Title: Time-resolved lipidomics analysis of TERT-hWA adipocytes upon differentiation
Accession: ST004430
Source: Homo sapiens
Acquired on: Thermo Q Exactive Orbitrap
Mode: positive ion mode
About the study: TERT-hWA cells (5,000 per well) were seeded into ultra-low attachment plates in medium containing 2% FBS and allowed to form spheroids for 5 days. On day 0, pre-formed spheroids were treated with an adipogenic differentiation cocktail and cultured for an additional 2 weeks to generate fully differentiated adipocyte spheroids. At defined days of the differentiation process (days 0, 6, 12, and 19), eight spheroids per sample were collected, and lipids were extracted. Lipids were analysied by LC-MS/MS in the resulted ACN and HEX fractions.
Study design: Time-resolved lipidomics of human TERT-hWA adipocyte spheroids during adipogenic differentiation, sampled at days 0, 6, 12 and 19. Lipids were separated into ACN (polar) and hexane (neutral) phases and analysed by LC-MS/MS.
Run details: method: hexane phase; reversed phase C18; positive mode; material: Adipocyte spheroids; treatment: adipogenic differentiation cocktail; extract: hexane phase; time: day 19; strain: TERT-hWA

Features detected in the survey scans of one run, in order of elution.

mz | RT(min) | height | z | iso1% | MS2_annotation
682.5973 | 13.96 | 2.8e7 | 1 | 45 |
675.4955 | 13.96 | 1.0e7 | 1 | 41 |
668.5815 | 13.96 | 1.4e6 | 1 | 47 |
738.6604 | 13.96 | 1.1e6 | 1 | 51 |
381.2994 | 13.96 | 1.0e6 | 1 | 25 | C23H41O4+
710.6278 | 13.96 | 7.3e5 | 1 | 46 |
727.5077 | 13.96 | 7.2e5 | 1 | 46 |
724.6445 | 13.96 | 7.0e5 | 1 | 55 |
696.6129 | 13.96 | 5.7e5 | 1 | 47 |
383.3151 | 13.96 | 5.3e5 | 1 | 26 | C23H43O4+
549.4870 | 13.96 | 5.0e5 | 1 | 37 |
628.5515 | 14.01 | 1.1e7 | 1 | 42 | C37H70O6 [M+NH4]+
633.5069 | 14.05 | 3.8e6 | 1 | 43 | C37H70O6 [M+Na]+
649.4826 | 14.05 | 1.1e6 | 1 | 43 |
647.4596 | 14.19 | 1.3e7 | 1 | 46 |
832.2410 | 14.19 | 7.0e6 | 1 | 80 |
772.5583 | 14.19 | 1.6e6 | 1 | 49 |
777.5136 | 14.19 | 1.2e6 | 1 | 46 |
793.4862 | 14.19 | 4.7e5 | 1 | 52 |
800.5896 | 14.19 | 3.3e5 | 1 | 50 |
569.4340 | 14.32 | 8.0e5 | - | - |
429.2408 | 14.41 | 4.1e5 | - | - |
668.5835 | 14.46 | 7.7e5 | 1 | 45 | TG 37:1, C40H74O6 [M+NH4]+
673.5388 | 14.46 | 5.5e5 | 1 | 43 |
570.4374 | 14.50 | 3.3e5 | 1 | 21 |
1130.2975 | 14.55 | 8.2e5 | 1 | 110 |
778.5781 | 14.55 | 5.7e5 | 1 | 58 |
841.6901 | 14.59 | 1.1e6 | 1 | 59 |
836.7349 | 14.59 | 8.7e5 | 1 | 56 |
1070.3306 | 14.64 | 5.2e5 | 1 | 101 |
772.2748 | 14.77 | 2.3e6 | 1 | 76 |
815.6745 | 14.77 | 4.6e5 | 1 | 54 |
839.6741 | 14.77 | 3.9e5 | 1 | 59 |
834.7190 | 14.77 | 3.4e5 | 1 | 59 |
810.7189 | 14.77 | 3.2e5 | 1 | 57 |
593.5987 | 14.86 | 1.6e6 | 1 | 42 |
615.5807 | 14.86 | 7.6e5 | 1 | 46 |
638.6566 | 14.86 | 4.5e5 | 1 | 49 |
708.6139 | 14.90 | 2.4e6 | 1 | 49 | TG 40:2, C43H78O6 [M+NH4]+
713.5695 | 14.90 | 1.8e6 | 1 | 47 |
729.5438 | 14.90 | 5.6e5 | 1 | 48 |
739.5850 | 14.95 | 7.9e5 | 1 | 51 |
736.6448 | 14.95 | 5.7e5 | 1 | 44 |
734.6296 | 14.99 | 1.3e6 | 1 | 50 | TG 42:3, C45H80O6 [M+NH4]+
906.2595 | 15.17 | 8.0e6 | 1 | 89 |
682.5987 | 15.26 | 4.8e7 | 1 | 46 | TG 38:1, C41H76O6 [M+NH4]+
687.5534 | 15.26 | 2.0e7 | 1 | 46 | C41H76O6 [M+Na]+
710.6290 | 15.26 | 1.0e7 | 1 | 47 |
703.5272 | 15.26 | 5.8e6 | 1 | 46 |
766.6918 | 15.26 | 5.0e5 | 1 | 54 |
752.6756 | 15.26 | 3.4e5 | - | - |
409.3311 | 15.26 | 3.2e5 | - | - |
738.6597 | 15.26 | 3.1e5 | 1 | 54 |
656.5833 | 15.44 | 1.4e7 | 1 | 42 | TG 36:0, C39H74O6 [M+NH4]+
661.5385 | 15.44 | 7.0e6 | 1 | 44 |
677.5125 | 15.44 | 2.1e6 | 1 | 40 |
685.6123 | 15.44 | 1.4e6 | 1 | 22 |
800.5900 | 15.49 | 4.9e5 | 1 | 48 |
1144.3490 | 15.49 | 4.6e5 | 1 | 101 |
805.5449 | 15.49 | 3.2e5 | 1 | 55 |
696.6140 | 15.57 | 7.9e5 | 1 | 50 | TG 39:1, C42H78O6 [M+NH4]+
701.5699 | 15.57 | 4.9e5 | 1 | 46 |
739.5857 | 15.62 | 4.1e5 | 1 | 52 |
751.6247 | 15.71 | 3.9e5 | 1 | 45 |
869.7212 | 15.80 | 1.7e6 | 1 | 56 | C53H98NaO7+
864.7658 | 15.80 | 1.4e6 | 1 | 57 |
846.2939 | 15.80 | 5.7e5 | 1 | 81 |
885.6954 | 15.80 | 3.2e5 | 1 | 62 |
843.7059 | 15.89 | 2.9e6 | 1 | 56 |
838.7507 | 15.89 | 2.3e6 | 1 | 58 |
859.6800 | 15.89 | 5.8e5 | 1 | 53 |
817.6894 | 15.93 | 3.1e5 | 1 | 54 |
762.6614 | 15.98 | 2.0e6 | 1 | 55 | TG 44:3, C47H84O6 [M+NH4]+
767.6168 | 15.98 | 1.6e6 | 1 | 54 |
783.5923 | 15.98 | 4.9e5 | 1 | 54 |
980.2792 | 16.07 | 1.0e7 | 1 | 96 |
841.6899 | 16.07 | 9.2e5 | 1 | 55 |
836.7346 | 16.11 | 8.7e5 | 1 | 54 |
867.7058 | 16.11 | 8.5e5 | 1 | 57 |
862.7505 | 16.11 | 8.5e5 | 1 | 59 |
790.6925 | 16.11 | 3.2e5 | - | - |
710.6303 | 16.29 | 1.7e7 | 1 | 49 | TG 40:1, C43H80O6 [M+NH4]+
715.5853 | 16.29 | 9.1e6 | 1 | 47 | C43H80O6 [M+Na]+
738.6601 | 16.29 | 3.4e6 | 1 | 47 |
731.5592 | 16.29 | 2.6e6 | 1 | 45 |
788.6768 | 16.29 | 3.4e5 | 1 | 53 | TG 46:4, C49H86O6 [M+NH4]+
736.6455 | 16.33 | 7.6e6 | 1 | 52 |
741.6007 | 16.33 | 4.5e6 | 1 | 51 |
764.6761 | 16.33 | 1.4e6 | 1 | 48 |
757.5750 | 16.33 | 1.3e6 | 1 | 49 |
684.6146 | 16.47 | 5.2e6 | 1 | 45 | TG 38:0, C41H78O6 [M+NH4]+
689.5700 | 16.47 | 2.9e6 | 1 | 45 | C41H78O6 [M+Na]+
705.5441 | 16.47 | 7.7e5 | 1 | 46 |
713.6439 | 16.47 | 4.6e5 | 1 | 24 |
724.6463 | 16.69 | 1.2e6 | 1 | 48 | TG 41:1, C44H82O6 [M+NH4]+
729.6016 | 16.69 | 9.3e5 | 1 | 49 |
897.7525 | 16.82 | 6.5e5 | 1 | 63 | C55H102NaO7+
892.7967 | 16.82 | 5.7e5 | 1 | 66 |
1054.2984 | 16.91 | 1.2e7 | 1 | 103 |
871.7362 | 16.91 | 2.0e6 | 1 | 58 |
887.7109 | 16.91 | 3.9e5 | 1 | 60 |
1082.3294 | 16.91 | 3.0e5 | 1 | 104 |
866.7811 | 16.96 | 1.7e6 | 1 | 59 |
926.6665 | 16.96 | 1.7e6 | 1 | 64 |
931.6217 | 16.96 | 8.8e5 | 1 | 68 |
954.6977 | 16.96 | 6.6e5 | 1 | 73 |
947.5959 | 16.96 | 5.2e5 | 1 | 63 |
838.7494 | 17.00 | 4.2e5 | 1 | 54 |
894.8105 | 17.00 | 4.1e5 | 1 | 57 |
843.7039 | 17.00 | 3.6e5 | 1 | 60 |
790.6925 | 17.05 | 2.1e7 | 1 | 54 | TG 46:3, C49H88O6 [M+NH4]+
795.6475 | 17.05 | 1.1e7 | 1 | 54 | C49H88O6 [M+Na]+
811.6215 | 17.05 | 3.0e6 | 1 | 54 |
818.7233 | 17.05 | 2.8e6 | 1 | 55 |
840.7649 | 17.10 | 5.0e5 | 1 | 61 |
845.7201 | 17.10 | 4.5e5 | 1 | 53 |
870.7246 | 17.14 | 5.7e5 | - | - |
895.7368 | 17.14 | 3.4e5 | 1 | 61 |
866.7237 | 17.14 | 3.3e5 | 1 | 58 |
890.7813 | 17.18 | 4.1e5 | 1 | 59 | C55H104NO7+
764.6770 | 17.23 | 1.4e7 | 1 | 51 |
769.6322 | 17.23 | 7.4e6 | 1 | 51 |
785.6062 | 17.23 | 2.1e6 | 1 | 51 |
793.7095 | 17.23 | 1.2e6 | 1 | 29 |
738.6615 | 17.27 | 8.9e6 | 1 | 51 |
743.6167 | 17.27 | 4.5e6 | 1 | 49 |
759.5907 | 17.27 | 1.1e6 | 1 | 52 |
816.7081 | 17.32 | 1.3e6 | 1 | 55 |
821.6635 | 17.36 | 7.9e5 | 1 | 55 |
880.7185 | 17.45 | 3.2e5 | 1 | 69 |
712.6459 | 17.50 | 1.7e6 | 1 | 45 | TG 40:0, C43H82O6 [M+NH4]+
717.6013 | 17.50 | 1.1e6 | 1 | 47 | C43H82O6 [M+Na]+
892.7398 | 17.50 | 5.9e5 | 1 | 59 | TG 54:8, C57H94O6 [M+NH4]+
897.6951 | 17.50 | 4.3e5 | 1 | 61 |
804.7085 | 17.63 | 3.4e5 | 1 | 54 | TG 47:3, C50H90O6 [M+NH4]+
420.8853 | 17.67 | 6.2e5 | - | - |
866.7239 | 17.67 | 4.9e5 | 1 | 55 | TG 52:7, C55H92O6 [M+NH4]+
871.6793 | 17.67 | 4.4e5 | 1 | 58 |
1128.3178 | 17.72 | 1.2e7 | 1 | 109 |
301.1413 | 17.72 | 1.3e6 | 1 | 17 |
778.6927 | 17.72 | 4.4e5 | 1 | 55 | C48H92NO6+
783.6481 | 17.72 | 3.6e5 | 1 | 59 | C48H88O6 [M+Na]+
383.2044 | 17.72 | 3.4e5 | - | - |
413.2667 | 17.81 | 2.0e6 | 1 | 27 |
335.1255 | 17.81 | 5.3e5 | 1 | 21 |
752.6772 | 17.81 | 4.8e5 | 1 | 53 | TG 43:1, C46H86O6 [M+NH4]+
757.6325 | 17.81 | 3.7e5 | 1 | 57 |
894.7546 | 17.90 | 5.9e5 | 1 | 53 |
899.7109 | 17.90 | 5.0e5 | 1 | 63 |
899.7671 | 17.90 | 4.9e5 | 1 | 57 |
873.6948 | 17.94 | 9.2e5 | 1 | 63 |
889.6693 | 17.94 | 3.9e5 | 1 | 59 |
894.8109 | 17.94 | 3.6e5 | 1 | 60 |
847.6799 | 17.99 | 5.5e5 | 1 | 60 | C53H92O6 [M+Na]+
823.6778 | 18.08 | 2.5e7 | 1 | 58 |
846.7533 | 18.08 | 9.8e6 | 1 | 61 | C53H100NO6+
839.6513 | 18.08 | 5.6e6 | 1 | 55 |
842.7224 | 18.08 | 1.5e6 | 1 | 61 | TG 50:5, C53H92O6 [M+NH4]+
902.8160 | 18.08 | 1.4e6 | 1 | 68 |
818.6431 | 18.08 | 8.3e5 | 1 | 54 |
891.6662 | 18.08 | 7.8e5 | 1 | 54 |
874.7864 | 18.08 | 5.9e5 | 1 | 68 |
818.7874 | 18.08 | 5.6e5 | - | - |
818.7231 | 18.13 | 1.2e8 | 1 | 56 |
832.7381 | 18.13 | 1.1e6 | 1 | 55 |
888.8008 | 18.13 | 7.1e5 | 1 | 66 |
547.4720 | 18.13 | 6.6e5 | 1 | 31 | C35H63O4+
860.7703 | 18.13 | 4.5e5 | 1 | 61 |
892.7950 | 18.17 | 4.2e5 | 1 | 63 |
792.7077 | 18.26 | 1.7e8 | 1 | 54 |
797.6623 | 18.26 | 2.4e7 | 1 | 55 |
821.7383 | 18.26 | 7.1e6 | 1 | 28 | C50H97N2O6+
876.8004 | 18.26 | 1.7e6 | 1 | 62 |
862.7846 | 18.26 | 9.8e5 | 1 | 69 |
865.6477 | 18.26 | 9.4e5 | 1 | 62 |
521.4565 | 18.26 | 6.6e5 | 1 | 31 | C33H61O4+
834.7539 | 18.26 | 5.7e5 | 1 | 52 |
849.7693 | 18.26 | 5.2e5 | - | - |
844.7381 | 18.31 | 7.6e6 | 1 | 58 | TG 50:4, C53H94O6 [M+NH4]+
813.6363 | 18.31 | 4.7e6 | 1 | 54 |
519.4408 | 18.31 | 4.2e5 | 1 | 32 | C33H60O5 [M+H-H2O]+
549.4872 | 18.31 | 4.1e5 | 1 | 27 |
766.6924 | 18.35 | 3.5e7 | 1 | 52 | TG 44:1, C47H88O6 [M+NH4]+
868.7382 | 18.35 | 2.9e6 | 1 | 64 |
850.7836 | 18.35 | 4.4e5 | 1 | 53 |
771.6477 | 18.40 | 7.1e6 | 1 | 53 | C47H88O6 [M+Na]+
787.6218 | 18.40 | 1.4e6 | 1 | 52 |
873.6942 | 18.40 | 6.7e5 | 1 | 61 |
740.6768 | 18.44 | 2.5e6 | 1 | 51 |
745.6324 | 18.49 | 8.7e5 | 1 | 49 |
920.7706 | 18.53 | 4.0e5 | 1 | 67 |
849.6943 | 18.62 | 1.9e6 | 1 | 61 | C53H94NaO6+
832.7394 | 18.62 | 1.5e6 | 1 | 58 | TG 49:3, C52H94O6 [M+NH4]+
837.6949 | 18.62 | 7.3e5 | 1 | 57 |
865.6694 | 18.62 | 5.7e5 | 1 | 57 |
894.7553 | 18.67 | 3.6e6 | 1 | 60 |
899.7106 | 18.67 | 2.3e6 | 1 | 63 |
915.6846 | 18.67 | 9.3e5 | 1 | 65 |
488.8730 | 18.71 | 4.5e5 | - | - |
806.7244 | 18.76 | 2.7e6 | 1 | 55 | TG 47:2, C50H92O6 [M+NH4]+
811.6798 | 18.76 | 1.6e6 | 1 | 57 | C50H92O6 [M+Na]+
498.9018 | 18.76 | 6.6e5 | 1 | 8 |
827.6539 | 18.76 | 4.2e5 | 1 | 60 |
352.8977 | 18.85 | 5.9e5 | - | - |
413.2666 | 18.89 | 1.8e6 | 1 | 25 |
780.7089 | 18.89 | 6.2e5 | 1 | 49 | TG 45:1, C48H90O6 [M+NH4]+
785.6640 | 18.89 | 3.8e5 | 1 | 55 |
429.2407 | 18.89 | 3.0e5 | 1 | 25 |
362.9265 | 18.94 | 1.2e6 | - | - |
301.1412 | 18.94 | 1.1e6 | 1 | 19 |
294.9391 | 18.94 | 6.4e5 | - | - |
335.1255 | 18.94 | 4.9e5 | 1 | 23 |
566.8893 | 18.94 | 4.2e5 | - | - |
569.4339 | 18.94 | 3.8e5 | 1 | 37 |
556.8603 | 18.94 | 3.4e5 | - | - |
901.7254 | 19.03 | 1.9e6 | 1 | 68 |
917.7001 | 19.03 | 6.0e5 | 1 | 70 |
896.7693 | 19.07 | 6.1e6 | 1 | 63 |
875.7097 | 19.07 | 2.0e6 | 1 | 64 |
891.6831 | 19.07 | 5.9e5 | 1 | 58 |
851.7090 | 19.12 | 2.2e7 | 1 | 59 | C53H96O6 [M+Na]+
870.7534 | 19.12 | 8.3e6 | 1 | 59 |
874.7842 | 19.12 | 7.2e6 | 1 | 59 |
867.6828 | 19.12 | 4.2e6 | 1 | 62 |
930.8480 | 19.12 | 1.4e6 | 1 | 65 |
846.8390 | 19.12 | 7.7e5 | - | - |
860.7685 | 19.12 | 7.6e5 | - | - |
919.6971 | 19.12 | 7.6e5 | 1 | 63 |
916.8326 | 19.12 | 7.4e5 | 1 | 57 |
902.8160 | 19.12 | 5.0e5 | 1 | 67 |
846.8223 | 19.12 | 4.8e5 | - | - |
888.8019 | 19.12 | 4.1e5 | 1 | 63 |
846.7542 | 19.16 | 1.2e8 | 1 | 59 | TG 50:3, C53H96O6 [M+NH4]+
575.5030 | 19.16 | 5.1e5 | 1 | 37 |
820.7390 | 19.29 | 6.4e8 | 1 | 56 | TG 48:2, C51H94O6 [M+NH4]+
825.6928 | 19.29 | 3.3e7 | 1 | 55 |
849.7691 | 19.29 | 9.1e6 | 1 | 29 | C52H101N2O6+
841.6667 | 19.29 | 4.7e6 | 1 | 56 |
904.8312 | 19.29 | 3.8e6 | 1 | 59 |
549.4878 | 19.29 | 3.8e6 | 1 | 31 | C35H65O4+
893.6799 | 19.29 | 2.8e6 | 1 | 56 |
547.4720 | 19.29 | 2.1e6 | 1 | 36 | C35H63O4+
890.8175 | 19.29 | 1.9e6 | 1 | 58 |
877.8035 | 19.29 | 1.0e6 | - | - |
862.7834 | 19.29 | 7.7e5 | 1 | 57 |
922.7805 | 19.29 | 7.2e5 | 1 | 57 |
883.6540 | 19.29 | 7.2e5 | 1 | 58 |
961.6635 | 19.29 | 6.1e5 | 1 | 60 |
1029.6589 | 19.29 | 5.3e5 | 1 | 48 |
354.2853 | 19.29 | 4.9e5 | 1 | 21 | C17H40NO6+
910.6672 | 19.29 | 3.8e5 | - | - |
361.2223 | 19.29 | 3.8e5 | - | - | Tributyl citrate, C18H32O7 [M+H]+
936.8185 | 19.29 | 3.5e5 | 1 | 70 |
820.6127 | 19.34 | 7.5e5 | 1 | 69 |
803.7095 | 19.34 | 5.6e5 | 1 | 68 | C51H94O6 [M+H]+
872.7687 | 19.38 | 6.6e6 | 1 | 58 |
794.7237 | 19.43 | 1.9e8 | 1 | 54 |
521.4564 | 19.43 | 1.2e6 | 1 | 27 | C33H61O4+
864.8019 | 19.43 | 8.6e5 | 1 | 52 |
867.6680 | 19.43 | 8.5e5 | - | - |
851.7809 | 19.43 | 6.3e5 | - | - |
523.4725 | 19.43 | 6.1e5 | 1 | 34 |
878.8160 | 19.47 | 1.6e6 | 1 | 53 |
799.6785 | 19.52 | 1.4e7 | 1 | 55 |
768.7081 | 19.56 | 1.6e7 | 1 | 50 |
815.6528 | 19.56 | 2.1e6 | 1 | 57 |
773.6636 | 19.61 | 2.4e6 | 1 | 54 |
789.6367 | 19.61 | 4.1e5 | 1 | 54 |
851.7091 | 19.66 | 5.1e6 | - | - |
860.7691 | 19.66 | 1.9e6 | 1 | 60 | TG 51:3, C54H98O6 [M+NH4]+
867.6846 | 19.66 | 1.2e6 | 1 | 61 |
853.7167 | 19.66 | 9.3e5 | - | - |
922.7852 | 19.70 | 1.7e6 | 1 | 63 |
865.7250 | 19.70 | 3.9e5 | 1 | 65 |
927.7406 | 19.74 | 5.1e5 | 1 | 66 |
834.7544 | 19.83 | 6.8e6 | 1 | 58 | TG 49:2, C52H96O6 [M+NH4]+
839.7096 | 19.83 | 2.8e6 | 1 | 59 |
903.7411 | 19.83 | 1.2e6 | 1 | 62 |
855.6838 | 19.83 | 6.6e5 | 1 | 60 |
919.7156 | 19.83 | 3.6e5 | 1 | 68 |
556.8600 | 19.83 | 3.2e5 | - | - |
362.9261 | 19.88 | 1.2e6 | - | - |
896.7686 | 19.88 | 6.7e5 | 1 | 62 | C57H98O6 [M+NH4]+
352.8973 | 19.88 | 6.2e5 | - | - |
901.7258 | 19.88 | 3.5e5 | 1 | 61 |
301.1409 | 19.92 | 1.0e6 | 1 | 18 |
420.8849 | 19.92 | 6.0e5 | - | - |
436.3422 | 19.92 | 5.5e5 | 1 | 31 | C26H46NO4+
893.7008 | 19.92 | 4.5e5 | - | - |
335.1251 | 19.92 | 4.1e5 | 1 | 23 |
324.2167 | 19.92 | 3.6e5 | - | - |
808.7393 | 19.97 | 2.9e6 | 1 | 56 |
877.7256 | 19.97 | 1.6e6 | 1 | 62 |
413.2662 | 19.97 | 1.5e6 | 1 | 27 |
813.6947 | 19.97 | 1.4e6 | 1 | 52 |
488.8725 | 19.97 | 4.3e5 | - | - |
895.7140 | 20.10 | 3.3e6 | 1 | 59 |
924.8006 | 20.10 | 2.5e6 | 1 | 65 | TG 56:6, C59H102O6 [M+NH4]+
929.7562 | 20.10 | 9.2e5 | 1 | 62 | C59H102NaO6+
874.7850 | 20.15 | 5.1e7 | 1 | 61 |
879.7400 | 20.15 | 1.4e7 | 1 | 60 |
902.8154 | 20.15 | 3.3e6 | 1 | 57 | C57H108NO6+
958.8790 | 20.15 | 6.3e5 | 1 | 68 |
888.8002 | 20.15 | 5.6e5 | - | - |
782.7236 | 20.15 | 4.7e5 | 1 | 50 |
947.7284 | 20.15 | 3.8e5 | 1 | 65 |
905.7525 | 20.15 | 3.8e5 | 1 | 51 |
492.4050 | 20.15 | 3.6e5 | - | - |
944.8638 | 20.15 | 3.3e5 | 1 | 68 |
898.7845 | 20.19 | 3.6e6 | 1 | 63 |
886.7837 | 20.19 | 3.3e5 | 1 | 65 |
900.7993 | 20.28 | 2.5e6 | 1 | 60 |
848.7705 | 20.33 | 5.4e8 | 1 | 59 | TG 50:2, C53H98O6 [M+NH4]+
853.7238 | 20.33 | 3.0e7 | 1 | 59 | C53H98O6 [M+Na]+
869.6975 | 20.33 | 4.0e6 | 1 | 57 |
921.7113 | 20.33 | 2.3e6 | 1 | 70 |
918.8476 | 20.33 | 1.8e6 | 1 | 64 |
575.5033 | 20.33 | 1.5e6 | 1 | 41 |
904.8293 | 20.33 | 1.5e6 | 1 | 62 |
890.8164 | 20.33 | 8.8e5 | 1 | 67 |
911.6816 | 20.33 | 6.2e5 | 1 | 62 |
831.7458 | 20.33 | 5.2e5 | 1 | 77 | C53H99O6+
1057.6889 | 20.33 | 4.3e5 | 1 | 67 |
849.0576 | 20.33 | 3.6e5 | 1 | 58 |
932.8630 | 20.37 | 3.4e6 | 1 | 64 |
848.8561 | 20.37 | 3.1e6 | 1 | 54 |
577.5192 | 20.37 | 1.0e6 | 1 | 47 |
989.6999 | 20.37 | 6.9e5 | 1 | 49 |
848.6138 | 20.37 | 4.2e5 | - | - |
938.7047 | 20.37 | 3.6e5 | 1 | 43 |
964.8541 | 20.37 | 3.5e5 | 1 | 84 |
378.2490 | 20.37 | 3.0e5 | - | - |
829.7985 | 20.42 | 1.0e7 | 1 | 55 |
848.8377 | 20.42 | 1.6e6 | 1 | 66 |
828.7925 | 20.42 | 6.4e5 | - | - |
822.6918 | 20.51 | 2.2e6 | 1 | 56 |
822.7552 | 20.55 | 3.9e8 | 1 | 57 | TG 48:1, C51H96O6 [M+NH4]+
549.4879 | 20.55 | 3.4e6 | 1 | 43 | C35H65O4+
906.8477 | 20.55 | 2.7e6 | 1 | 56 |
895.6951 | 20.55 | 1.7e6 | 1 | 60 |
892.8316 | 20.55 | 1.3e6 | 1 | 75 |
551.5042 | 20.55 | 8.9e5 | 1 | 39 |
879.8132 | 20.55 | 7.2e5 | - | - |
805.7281 | 20.55 | 5.8e5 | 1 | 69 |
885.6663 | 20.55 | 5.5e5 | 1 | 70 |
865.8029 | 20.55 | 5.3e5 | - | - |
963.6822 | 20.55 | 5.2e5 | 1 | 56 |
1031.6731 | 20.55 | 4.0e5 | 1 | 66 |
350.3267 | 20.55 | 3.7e5 | 1 | 28 | C19H44NO4+
938.8365 | 20.55 | 3.1e5 | 1 | 56 |
827.7093 | 20.60 | 2.3e7 | 1 | 57 | C51H96O6 [M+Na]+
843.6832 | 20.60 | 3.3e6 | 1 | 55 |
730.5840 | 20.60 | 4.6e5 | 1 | 38 |
888.7999 | 20.64 | 7.2e5 | 1 | 74 | TG 53:3, C56H102O6 [M+NH4]+
394.3531 | 20.64 | 5.3e5 | - | - | C21H48NO5+
523.4722 | 20.69 | 7.1e5 | 1 | 30 | C33H63O4+
796.7394 | 20.73 | 4.5e7 | 1 | 54 | TG 46:0, C49H94O6 [M+NH4]+
836.7696 | 20.73 | 2.9e6 | 1 | 61 | TG 49:1, C52H98O6 [M+NH4]+
880.8301 | 20.73 | 5.4e5 | 1 | 58 |
801.6945 | 20.78 | 6.7e6 | 1 | 52 | C49H94O6 [M+Na]+
817.6687 | 20.78 | 9.9e5 | 1 | 58 |
806.7606 | 20.78 | 3.2e5 | 1 | 60 |
862.7850 | 20.82 | 4.1e6 | 1 | 60 | TG 51:2, C54H100O6 [M+NH4]+
926.8163 | 20.82 | 1.1e6 | 1 | 63 | TG 56:5, C59H104O6 [M+NH4]+
867.7406 | 20.87 | 1.1e6 | 1 | 63 |
931.7720 | 20.87 | 3.3e5 | 1 | 62 |
905.7567 | 21.00 | 5.0e5 | 1 | 69 |
413.2662 | 21.04 | 1.4e6 | 1 | 27 |
841.7259 | 21.04 | 1.1e6 | 1 | 56 | C52H98O6 [M+Na]+
825.6951 | 21.04 | 9.9e5 | 1 | 59 |
566.8894 | 21.04 | 4.1e5 | - | - |
799.6794 | 21.04 | 3.6e5 | 1 | 60 |
436.3426 | 21.09 | 4.6e5 | 1 | 32 | C26H46NO4+
324.2168 | 21.09 | 3.3e5 | - | - |
902.8165 | 21.14 | 8.3e6 | 1 | 63 | TG 54:3, C57H104O6 [M+NH4]+
907.7722 | 21.14 | 3.6e6 | 1 | 61 | C57H104NaO6+
923.7464 | 21.14 | 9.0e5 | 1 | 61 |
930.8475 | 21.14 | 5.1e5 | 1 | 63 |
928.8297 | 21.23 | 3.3e5 | 1 | 66 |
810.7545 | 21.27 | 7.1e5 | 1 | 61 |
904.8299 | 21.32 | 6.1e6 | 1 | 60 | C57H110NO6+
876.8724 | 21.32 | 4.7e5 | 1 | 75 |
876.8016 | 21.36 | 1.5e8 | 1 | 61 | TG 52:2, C55H102O6 [M+NH4]+
881.7555 | 21.36 | 2.2e7 | 1 | 62 | C55H102O6 [M+Na]+
897.7293 | 21.36 | 4.0e6 | 1 | 57 |
960.8945 | 21.36 | 1.5e6 | 1 | 62 |
890.8153 | 21.36 | 1.0e6 | 1 | 60 | C56H108NO6+
949.7433 | 21.36 | 8.6e5 | 1 | 60 |
946.8791 | 21.36 | 8.0e5 | 1 | 70 |
932.8626 | 21.36 | 7.4e5 | 1 | 68 |
918.8485 | 21.36 | 5.7e5 | 1 | 64 |
603.5346 | 21.36 | 3.2e5 | 1 | 47 |
850.7860 | 21.54 | 1.7e8 | 1 | 59 |
577.5188 | 21.54 | 1.3e6 | 1 | 34 | C37H69O4+
880.8174 | 21.54 | 1.2e6 | 1 | 21 |
923.7268 | 21.54 | 1.0e6 | 1 | 56 |
920.8632 | 21.54 | 8.9e5 | 1 | 61 |
907.8456 | 21.54 | 4.5e5 | - | - |
913.6984 | 21.54 | 3.3e5 | 1 | 54 |
855.7399 | 21.58 | 2.1e7 | 1 | 60 |
